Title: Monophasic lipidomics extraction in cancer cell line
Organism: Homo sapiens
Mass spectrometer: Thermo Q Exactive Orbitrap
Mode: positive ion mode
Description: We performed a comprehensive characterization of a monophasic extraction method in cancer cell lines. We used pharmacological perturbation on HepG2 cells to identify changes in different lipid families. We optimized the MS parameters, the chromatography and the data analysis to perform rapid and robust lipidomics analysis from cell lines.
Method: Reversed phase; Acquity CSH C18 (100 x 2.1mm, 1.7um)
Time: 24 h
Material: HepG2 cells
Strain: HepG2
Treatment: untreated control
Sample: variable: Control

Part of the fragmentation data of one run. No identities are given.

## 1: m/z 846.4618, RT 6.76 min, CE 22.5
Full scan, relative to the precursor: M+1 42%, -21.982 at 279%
strong (>30%): 543.4386 667.4297 726.5047
medium (5-30%): 146.8797 146.9817 149.1095 647.3694 682.7384 804.6605

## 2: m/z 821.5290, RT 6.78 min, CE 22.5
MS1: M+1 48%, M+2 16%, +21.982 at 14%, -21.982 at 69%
strong (>30%): 184.0732 459.2478 483.2482
medium (5-30%): 120.9660 339.2890 351.7950 361.2728 385.2745 704.5219 821.5231

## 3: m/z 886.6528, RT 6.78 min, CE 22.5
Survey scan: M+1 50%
strong (>30%): 88.1120
medium (5-30%): 91.2341

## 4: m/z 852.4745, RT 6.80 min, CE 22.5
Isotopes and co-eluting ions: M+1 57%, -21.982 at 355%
strong (>30%): 765.4437
medium (5-30%): 852.4761

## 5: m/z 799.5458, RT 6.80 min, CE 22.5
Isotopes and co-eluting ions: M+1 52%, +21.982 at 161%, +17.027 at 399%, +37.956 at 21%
strong (>30%): 339.2891 363.2888
medium (5-30%): 184.0737 491.6592
weak (<5%): 168.1248 170.2123 215.9339 218.2387 482.9928 488.3229

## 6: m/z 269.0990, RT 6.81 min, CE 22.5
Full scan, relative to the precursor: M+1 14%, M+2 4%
strong (>30%): 269.0995
medium (5-30%): 116.1431
weak (<5%): 149.0236 163.1959 220.1988 251.2008

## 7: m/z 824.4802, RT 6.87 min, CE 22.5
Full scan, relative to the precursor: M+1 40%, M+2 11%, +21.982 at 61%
strong (>30%): 146.9818 543.4357 667.4277 726.5032
medium (5-30%): 83.8938 180.9982 184.0733 233.9398 447.5473 521.4571

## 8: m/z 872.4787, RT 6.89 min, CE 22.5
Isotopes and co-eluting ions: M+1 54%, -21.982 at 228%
strong (>30%): 223.9720 693.4418 752.5195
medium (5-30%): 146.9820 182.0127 547.4678 569.4536 746.8138 788.4467 872.4772

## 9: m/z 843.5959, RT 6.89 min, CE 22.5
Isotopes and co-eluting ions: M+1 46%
strong (>30%): 184.0733
medium (5-30%): 730.5371

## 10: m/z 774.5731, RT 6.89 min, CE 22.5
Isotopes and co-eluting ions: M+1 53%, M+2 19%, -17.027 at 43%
strong (>30%): 184.0733
medium (5-30%): 730.5410

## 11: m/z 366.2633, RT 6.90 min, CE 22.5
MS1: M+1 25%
strong (>30%): 88.1121
weak (<5%): 91.2336

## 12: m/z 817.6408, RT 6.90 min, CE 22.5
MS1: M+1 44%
strong (>30%): 184.0732
medium (5-30%): 340.2921 363.2892 364.2920 704.5162 730.5397

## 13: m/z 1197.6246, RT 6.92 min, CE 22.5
strong (>30%): 483.2631
medium (5-30%): 426.7684 568.3242

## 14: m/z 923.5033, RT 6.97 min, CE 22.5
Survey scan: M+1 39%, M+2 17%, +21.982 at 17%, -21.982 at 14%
strong (>30%): 298.9926 923.4966
medium (5-30%): 181.8770 345.0657 388.3271 391.0122 625.5065 867.8137 920.6183

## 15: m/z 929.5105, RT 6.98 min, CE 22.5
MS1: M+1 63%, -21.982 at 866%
strong (>30%): 286.9899 929.5135
medium (5-30%): 652.5399
weak (<5%): 201.9983 744.3630 790.1154

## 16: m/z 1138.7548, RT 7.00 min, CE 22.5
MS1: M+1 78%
strong (>30%): 563.2267 619.2908 675.3514 729.2910 731.4161 787.4764 843.5314
medium (5-30%): 219.1748 675.2464 785.3466

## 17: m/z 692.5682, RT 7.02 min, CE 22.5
strong (>30%): 184.0733
medium (5-30%): 185.0768 186.0778

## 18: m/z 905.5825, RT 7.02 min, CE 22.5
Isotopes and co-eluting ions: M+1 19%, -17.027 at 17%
strong (>30%): 340.2928 626.5234 627.5261 628.5286
medium (5-30%): 339.2892 341.2953
weak (<5%): 203.1801 459.9837 533.2018 903.9395

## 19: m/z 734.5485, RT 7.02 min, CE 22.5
strong (>30%): 549.4877
medium (5-30%): 184.0733 185.0771 186.0778
weak (<5%): 61.0545 237.2209

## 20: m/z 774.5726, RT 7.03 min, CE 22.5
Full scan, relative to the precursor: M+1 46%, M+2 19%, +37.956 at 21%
strong (>30%): 184.0734
medium (5-30%): 730.5364

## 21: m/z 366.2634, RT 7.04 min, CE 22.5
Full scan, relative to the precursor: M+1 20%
strong (>30%): 88.1121

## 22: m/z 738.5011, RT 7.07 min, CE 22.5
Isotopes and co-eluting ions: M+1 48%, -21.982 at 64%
strong (>30%): 184.0735 311.2585 549.4886 597.4872
weak (<5%): 121.1012 237.2217 237.9017 506.7510 526.4424

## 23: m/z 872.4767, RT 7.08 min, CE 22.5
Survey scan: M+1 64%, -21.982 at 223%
strong (>30%): 693.4407 752.5253
medium (5-30%): 88.1121 146.9818 184.0740 238.2337 321.9307 569.4531

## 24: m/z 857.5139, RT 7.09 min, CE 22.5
strong (>30%): 184.0733 283.0186
medium (5-30%): 185.0770 207.9984 575.5034

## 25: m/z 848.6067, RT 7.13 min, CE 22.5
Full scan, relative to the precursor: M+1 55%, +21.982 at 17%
strong (>30%): 223.9727 250.2527 506.4928 588.5035
medium (5-30%): 184.0728 313.2733 378.1479 400.6830 488.4791 623.1995

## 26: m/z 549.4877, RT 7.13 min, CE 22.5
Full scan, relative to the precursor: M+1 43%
strong (>30%): 549.4925
medium (5-30%): 54.8948 81.0700 85.1010 163.0200 371.2493

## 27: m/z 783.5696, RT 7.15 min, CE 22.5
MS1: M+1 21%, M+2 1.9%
strong (>30%): 184.0733
medium (5-30%): 185.0769 186.0780 783.5687

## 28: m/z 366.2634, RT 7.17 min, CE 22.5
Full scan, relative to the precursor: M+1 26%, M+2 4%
strong (>30%): 88.1121

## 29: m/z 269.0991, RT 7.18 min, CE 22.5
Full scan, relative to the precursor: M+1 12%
strong (>30%): 269.0991
weak (<5%): 88.0244 116.1431 176.9519 229.8366 245.0226

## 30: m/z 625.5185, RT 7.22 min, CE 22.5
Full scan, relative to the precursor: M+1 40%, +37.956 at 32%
strong (>30%): 625.5190
medium (5-30%): 53.9665 87.1102 339.2891 354.3315

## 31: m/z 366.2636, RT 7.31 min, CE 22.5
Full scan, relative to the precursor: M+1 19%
strong (>30%): 88.1121

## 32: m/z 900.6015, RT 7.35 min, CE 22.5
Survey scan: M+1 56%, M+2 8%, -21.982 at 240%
strong (>30%): 900.6021
weak (<5%): 100.0621 100.0680 298.9931 308.7385 513.4807 624.5048 731.3770 760.8318 760.9874

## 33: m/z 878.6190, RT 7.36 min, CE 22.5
strong (>30%): 601.5192
medium (5-30%): 264.2683 506.4937 518.4932 536.5042
weak (<5%): 341.3055

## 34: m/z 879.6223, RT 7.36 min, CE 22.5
strong (>30%): 602.5224
medium (5-30%): 264.2684 265.2727 507.4961 518.4929 519.4972 536.5033 537.5083 601.5204
weak (<5%): 66.9474

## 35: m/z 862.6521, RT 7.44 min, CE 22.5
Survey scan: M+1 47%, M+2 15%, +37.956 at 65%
strong (>30%): 88.1121
medium (5-30%): 339.2886 602.5247

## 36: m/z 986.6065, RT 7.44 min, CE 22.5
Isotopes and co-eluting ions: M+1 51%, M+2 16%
strong (>30%): 264.2681 534.5231 546.5244 564.5361 888.6368
medium (5-30%): 236.2375 252.2679 282.2811 548.5420 917.8985

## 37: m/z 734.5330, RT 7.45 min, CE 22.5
strong (>30%): 184.0733
medium (5-30%): 185.0769 186.0778 549.4884 734.5366

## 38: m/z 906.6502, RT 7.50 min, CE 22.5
strong (>30%): 628.5386 629.5417
medium (5-30%): 236.2370 264.2681 546.5251 564.5349 627.5336 808.4853
weak (<5%): 534.5237

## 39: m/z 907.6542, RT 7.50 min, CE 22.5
strong (>30%): 628.5435 629.5432 630.5422 809.4893
medium (5-30%): 236.2380 264.2693 535.5255 546.5281 547.5255 565.5388

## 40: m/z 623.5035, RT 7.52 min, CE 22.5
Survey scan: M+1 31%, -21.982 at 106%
strong (>30%): 60.0374 81.0699 95.0857 148.1192 293.7934 339.2881 345.1802 473.7063 623.5019

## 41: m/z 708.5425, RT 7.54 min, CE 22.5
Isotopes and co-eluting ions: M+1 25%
strong (>30%): 184.0732 185.0768 186.0776
medium (5-30%): 187.0815 708.5416

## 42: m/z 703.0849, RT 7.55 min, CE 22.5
strong (>30%): 184.0733

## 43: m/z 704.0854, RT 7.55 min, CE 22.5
strong (>30%): 184.0733

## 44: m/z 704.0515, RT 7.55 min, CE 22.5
strong (>30%): 184.0733

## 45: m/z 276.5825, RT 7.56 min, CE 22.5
strong (>30%): 54.0200 80.0228 98.8821 99.9150 138.0946 140.9656

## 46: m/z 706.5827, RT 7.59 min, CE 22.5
strong (>30%): 184.0731

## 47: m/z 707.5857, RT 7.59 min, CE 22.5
strong (>30%): 184.0732
medium (5-30%): 185.0767

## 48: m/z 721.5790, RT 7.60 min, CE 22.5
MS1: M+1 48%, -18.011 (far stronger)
strong (>30%): 184.0733

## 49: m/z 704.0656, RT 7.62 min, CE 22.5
strong (>30%): 184.0733

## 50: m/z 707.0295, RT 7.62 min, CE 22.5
strong (>30%): 184.0731

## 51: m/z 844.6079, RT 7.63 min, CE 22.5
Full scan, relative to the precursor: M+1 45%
strong (>30%): 184.0735 264.2686
medium (5-30%): 196.0738 252.2676 363.2881 502.4970 504.5136 520.5090 606.0070 844.6031

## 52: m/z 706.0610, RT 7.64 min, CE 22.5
strong (>30%): 184.0733

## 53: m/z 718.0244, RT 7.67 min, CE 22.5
strong (>30%): 184.0734

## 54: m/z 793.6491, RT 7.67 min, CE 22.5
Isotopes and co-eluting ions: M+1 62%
strong (>30%): 184.0733
medium (5-30%): 339.2892 340.2930 706.5371

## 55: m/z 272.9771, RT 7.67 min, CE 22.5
strong (>30%): 53.1139 55.6809 57.3811 71.0991 85.7268 87.0980 91.2322 91.2367 178.9814 183.3924

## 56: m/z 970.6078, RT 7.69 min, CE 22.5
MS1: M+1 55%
strong (>30%): 236.2370 264.2685 530.5306 548.5413 872.6414
medium (5-30%): 282.2795 518.5315 710.5904

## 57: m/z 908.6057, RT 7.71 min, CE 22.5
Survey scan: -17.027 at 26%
strong (>30%): 184.0741 283.0181 340.2941 341.2954 628.5366 629.5400 630.5465 631.5476 649.5164
medium (5-30%): 339.2888

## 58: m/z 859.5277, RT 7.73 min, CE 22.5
strong (>30%): 184.0733
medium (5-30%): 185.0769 207.9979 283.0185 674.5200

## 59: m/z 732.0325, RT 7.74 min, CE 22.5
strong (>30%): 184.0732

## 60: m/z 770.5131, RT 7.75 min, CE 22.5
strong (>30%): 184.0733
